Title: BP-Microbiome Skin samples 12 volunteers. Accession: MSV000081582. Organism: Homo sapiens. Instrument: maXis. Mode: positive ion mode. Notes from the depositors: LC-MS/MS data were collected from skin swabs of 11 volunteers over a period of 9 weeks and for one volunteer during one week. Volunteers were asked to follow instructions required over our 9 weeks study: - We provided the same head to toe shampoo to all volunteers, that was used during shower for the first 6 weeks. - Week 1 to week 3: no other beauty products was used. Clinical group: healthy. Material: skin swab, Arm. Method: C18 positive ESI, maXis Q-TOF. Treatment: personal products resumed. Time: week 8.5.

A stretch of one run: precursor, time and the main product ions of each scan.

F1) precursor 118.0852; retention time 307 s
Large: 99.082; 118.086.

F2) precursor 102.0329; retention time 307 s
Large: 79.020; 84.960; 88.021; 97.027; 100.034. Small: 88.066.

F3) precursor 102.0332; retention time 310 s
Large: 88.023; 91.027; 97.026. Small: 88.114.

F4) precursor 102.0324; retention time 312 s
Large: 79.019; 88.022. Small: 79.068.

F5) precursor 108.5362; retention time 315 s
Large: 87.003; 92.660; 98.512. Small: 100.979.

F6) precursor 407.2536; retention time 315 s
Large: 115.040; 121.045; 139.042; 153.125; 232.171; 236.119; 263.127; 264.859; 275.194; 277.173; 327.122; 327.162; 337.052; 352.193; 365.094; 388.257; 389.235; 390.245; 390.363; 390.391; 391.196; 405.271; 407.251. Small: 107.088; 333.201.

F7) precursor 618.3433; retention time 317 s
Large: 140.115; 156.064; 188.100; 189.110; 216.918; 225.038; 227.132; 239.116; 259.051; 264.121; 271.084; 284.153; 303.119; 309.164; 311.907; 317.185; 325.122; 414.245; 415.245; 422.805; 523.208; 536.239; 560.350; 583.310; 584.319; 598.182; 601.323; 616.357.

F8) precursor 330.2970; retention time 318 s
Large: 95.090; 149.057; 149.900; 165.114; 169.082; 173.123; 185.151; 193.087; 217.152; 254.261; 266.183; 276.204; 277.221; 279.235; 294.273; 295.228; 297.229; 301.936; 310.143; 311.921; 312.188; 330.293.

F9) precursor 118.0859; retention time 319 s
Large: 100.024; 118.086.

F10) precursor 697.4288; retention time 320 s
Large: 492.314; 695.406; 697.426. Small: 87.045; 100.046; 153.088; 172.071; 181.121; 184.068; 217.158; 227.137; 237.088; 243.061; 282.116; 284.140; 287.016; 302.206; 355.139; 373.234; 400.940; 425.204; 433.215; 450.257; 479.272; 496.245; 509.359; 559.292; 660.437.

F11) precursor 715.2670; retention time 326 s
Large: 117.039; 137.063; 149.056; 155.107; 175.085; 177.053; 178.056; 189.091; 205.054; 263.108; 265.156; 269.143; 271.172; 327.158; 335.218; 361.215; 363.175; 390.885; 459.074; 459.270; 501.191; 511.102; 593.747; 600.782; 619.144; 658.981; 698.342; 713.395.

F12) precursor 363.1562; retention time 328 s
Large: 136.120; 164.079; 175.148; 176.987; 180.113; 184.078; 285.183; 325.158; 344.143; 355.705; 356.192; 363.160. Small: 123.110; 327.230; 343.274; 347.915.

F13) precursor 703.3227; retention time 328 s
Large: 184.070; 201.093; 233.071; 253.112; 257.160; 260.182; 284.083; 310.115; 323.165; 352.219; 363.156; 364.167; 381.188; 384.174; 392.077; 392.243; 401.163; 407.258; 407.294; 461.134; 485.262; 498.316; 569.674; 659.436; 665.263; 666.417; 669.248; 684.391.

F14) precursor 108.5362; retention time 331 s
Large: 85.518; 85.963; 86.035; 97.514; 98.511. Small: 74.898.

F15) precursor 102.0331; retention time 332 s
Large: 78.911; 79.017; 88.025; 97.031. Small: 98.028.

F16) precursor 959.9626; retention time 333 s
Large: 138.908; 233.071; 274.173; 279.156; 313.214; 341.078; 354.005; 355.169; 386.211; 467.353; 477.129; 488.521; 515.322; 547.224; 613.055; 633.112; 633.302; 681.269; 685.328; 693.387; 719.349; 722.407; 811.407; 816.921; 834.016; 906.761; 957.626; 959.970.

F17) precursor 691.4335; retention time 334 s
Large: 109.101; 133.069; 151.112; 156.022; 189.088; 193.037; 224.142; 231.127; 236.064; 295.190; 311.125; 320.768; 356.204; 357.232; 369.223; 381.327; 406.232; 447.032; 447.120; 461.053; 461.189; 480.161; 519.219; 573.276; 611.255; 654.427; 659.334; 659.385.

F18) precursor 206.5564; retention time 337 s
Large: 95.046; 105.035; 106.845; 178.997; 195.047; 195.214; 197.019. Small: 106.019; 181.166; 195.097; 198.973.

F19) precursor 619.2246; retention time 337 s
Large: 99.058; 169.129; 179.999; 241.032; 249.051; 279.172; 295.190; 308.151; 325.137; 334.087; 337.109; 358.236; 371.069; 372.082; 394.222; 408.853; 419.241; 425.254; 435.042; 469.043; 471.040; 482.315; 483.272; 507.244; 587.389; 598.329; 600.251; 619.226.

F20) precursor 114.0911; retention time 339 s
Large: 85.066; 114.090. Small: 76.513; 83.535; 91.542; 97.511.

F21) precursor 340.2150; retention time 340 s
Large: 109.100; 158.045; 159.053; 183.173; 323.190; 340.213. Small: 83.094; 103.075; 117.093; 125.094; 165.168; 165.872; 174.134; 176.100; 184.178; 185.176; 202.194; 219.184; 248.945; 275.168; 281.192; 287.194; 293.226; 299.066; 324.203; 326.026; 328.105; 338.106.

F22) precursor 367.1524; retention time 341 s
Large: 166.977; 367.151. Small: 144.003; 150.139; 167.062; 179.099; 184.176; 188.930; 192.149; 207.152; 215.150; 229.043; 245.147; 254.081; 255.194; 292.202; 329.200; 331.194; 331.230; 333.180; 333.281; 335.681; 349.222; 351.230; 365.129; 365.162; 365.197; 365.227.

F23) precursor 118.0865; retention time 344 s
Large: 118.086. Small: 96.890.

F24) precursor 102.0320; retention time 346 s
Large: 78.997; 79.017; 84.962; 88.024; 96.912; 97.027; 97.088; 98.026; 100.030. Small: 90.066.

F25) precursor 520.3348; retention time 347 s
Large: 109.066; 127.108; 145.103; 173.122; 175.101; 184.071; 189.159; 190.118; 194.110; 207.066; 208.105; 209.153; 227.125; 247.166; 249.161; 264.238; 265.189; 277.173; 293.212; 357.138; 417.204; 476.205; 477.138; 498.982; 507.516; 516.500; 518.355; 520.328.

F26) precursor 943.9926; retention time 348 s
Large: 148.104; 227.122; 244.181; 293.110; 329.233; 333.234; 364.146; 367.153; 369.262; 374.326; 410.898; 437.172; 456.816; 593.292; 595.333; 604.267; 627.388; 656.321; 688.262; 711.374; 711.708; 755.976; 762.385; 811.425; 888.560; 909.278; 942.364; 943.990.

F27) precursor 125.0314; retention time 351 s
Large: 89.962; 125.030.

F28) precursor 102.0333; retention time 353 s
Large: 79.017; 88.021; 97.027; 100.028. Small: 80.926.

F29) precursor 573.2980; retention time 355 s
Large: 105.069; 111.122; 135.115; 143.105; 155.013; 188.114; 205.122; 229.103; 245.142; 247.147; 254.134; 262.315; 273.104; 304.134; 305.143; 305.255; 313.275; 314.279; 333.172; 335.065; 343.229; 346.175; 350.840; 383.158; 388.245; 518.332; 531.614; 571.797.

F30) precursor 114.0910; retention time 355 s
Large: 102.505; 114.091.

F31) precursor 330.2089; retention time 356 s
Large: 105.032; 149.060; 163.085; 167.105; 175.101; 205.219; 232.236; 240.058; 240.079; 243.132; 248.255; 249.255; 261.055; 279.229; 295.262; 312.301; 313.179; 314.352.

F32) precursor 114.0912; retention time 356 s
Large: 114.092. Small: 83.009.

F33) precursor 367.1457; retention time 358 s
Large: 109.026; 113.135; 116.986; 165.138; 197.172; 223.131; 225.152; 241.146; 243.162; 243.213; 245.812; 245.837; 249.133; 259.157; 261.177; 271.172; 279.182; 287.185; 299.685; 305.199; 306.195; 333.230; 345.217; 349.132; 351.257; 365.137; 365.271; 367.148.

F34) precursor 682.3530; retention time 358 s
Large: 253.217; 355.152. Small: 121.067; 158.913; 173.139; 203.134; 209.154; 254.224; 254.252; 279.186; 285.183; 290.245; 354.940; 356.146; 365.170; 370.149; 373.130; 385.192; 389.132; 391.287; 407.142; 469.095; 486.336; 525.758; 579.376; 599.360; 603.328; 679.369.

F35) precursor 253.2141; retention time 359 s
Large: 85.066; 91.055; 98.109; 109.101; 111.114; 121.100; 122.117; 125.130; 129.093; 139.154; 147.116; 149.129; 153.980; 163.146; 167.072; 169.080; 217.198; 235.209; 236.165; 237.104; 237.223. Small: 197.130; 218.220.

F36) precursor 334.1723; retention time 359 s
Large: 149.055; 253.216; 300.160. Small: 75.890; 123.079; 133.082; 146.100; 150.065; 151.100; 207.023; 217.073; 223.095; 254.219; 256.294; 262.100; 332.197.

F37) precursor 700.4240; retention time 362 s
Large: 127.115; 158.102; 190.134; 214.093; 227.122; 243.154; 299.245; 303.129; 325.262; 330.175; 337.110; 351.201; 353.220; 357.146; 371.151; 373.050; 380.226; 383.259; 415.245; 506.300; 515.200; 525.353; 541.311; 546.355; 629.666; 656.143; 660.351; 697.550.

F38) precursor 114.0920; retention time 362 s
Large: 83.786; 114.090.

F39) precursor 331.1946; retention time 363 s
Large: 105.038; 105.071; 149.062; 160.083; 171.985; 224.892; 253.210; 266.135; 269.933; 271.166; 286.218; 295.272; 297.246; 302.092; 314.095; 329.078; 329.196. Small: 186.930.

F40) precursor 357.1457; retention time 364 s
Large: 88.038; 95.085; 99.059; 105.071; 137.061; 295.867; 357.146. Small: 175.120; 263.240; 333.213; 336.195.

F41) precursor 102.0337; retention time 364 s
Large: 79.017; 84.044; 97.025.

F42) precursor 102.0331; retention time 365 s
Large: 79.016; 88.023; 97.028; 98.015. Small: 88.068.

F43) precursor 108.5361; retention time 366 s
Large: 96.008; 97.511; 98.014; 98.511; 99.011. Small: 98.641.

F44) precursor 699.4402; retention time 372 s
Large: 140.061; 141.084; 226.954; 227.125; 249.146; 268.137; 275.148; 309.231; 328.198; 385.149; 389.245; 431.273; 514.772; 563.226; 566.727; 576.953; 610.872; 614.459; 626.512; 652.771; 662.462; 664.383; 664.442; 679.528; 682.350; 696.716; 697.492; 699.438.

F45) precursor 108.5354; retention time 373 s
Large: 87.006; 98.511.

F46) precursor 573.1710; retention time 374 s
Large: 573.168. Small: 103.041; 193.090; 194.049; 208.975; 226.170; 227.126; 227.203; 233.077; 237.156; 260.050; 297.099; 309.199; 318.266; 341.255; 400.308; 411.164; 413.254; 451.145; 457.194; 470.565; 479.194; 522.341; 529.101; 529.919; 537.419; 537.986; 538.184.

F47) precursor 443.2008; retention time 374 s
Large: 443.204. Small: 143.105; 163.148; 211.151; 212.004; 217.061; 237.147; 247.176; 267.135; 277.206; 314.144; 316.234; 322.904; 341.262; 355.214; 357.744; 359.276; 359.909; 363.254; 363.311; 367.114; 383.220; 385.168; 408.286; 409.263; 419.171; 437.151; 437.197.

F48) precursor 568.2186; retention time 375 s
Large: 105.028; 149.059; 150.065; 178.121; 189.034; 193.091; 197.077; 199.125; 207.132; 227.128; 241.156; 251.104; 254.147; 327.190; 341.100; 347.152; 366.132; 413.012; 429.825; 487.358; 499.177; 505.177; 508.324; 511.143; 551.595; 565.338; 566.309; 566.342.

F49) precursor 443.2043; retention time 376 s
Large: 142.940; 363.309; 419.180; 437.186; 443.206. Small: 97.100; 99.043; 133.087; 137.140; 155.972; 208.037; 237.116; 249.215; 315.181; 333.067; 361.253; 363.251; 373.163; 376.710; 377.247; 383.158; 402.172; 411.990; 419.277; 420.169; 423.235; 441.192; 441.338.

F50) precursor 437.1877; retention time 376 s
Large: 202.129; 277.018; 305.185; 322.243; 341.267; 342.271; 364.107; 365.140; 377.196; 397.101; 401.167; 402.172; 419.172; 419.428; 420.182; 421.179; 421.232; 422.332; 435.137; 435.259; 437.184. Small: 123.116; 146.057; 222.966; 223.137; 255.200; 297.137; 341.387.

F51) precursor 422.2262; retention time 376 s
Large: 341.265; 342.270. Small: 162.976; 167.116; 173.063; 205.136; 221.081; 233.153; 249.215; 255.016; 265.153; 275.188; 308.347; 310.109; 317.199; 322.312; 340.000; 340.165; 341.167; 343.277; 361.072; 365.137; 366.140; 381.172; 387.149; 401.156; 422.228.
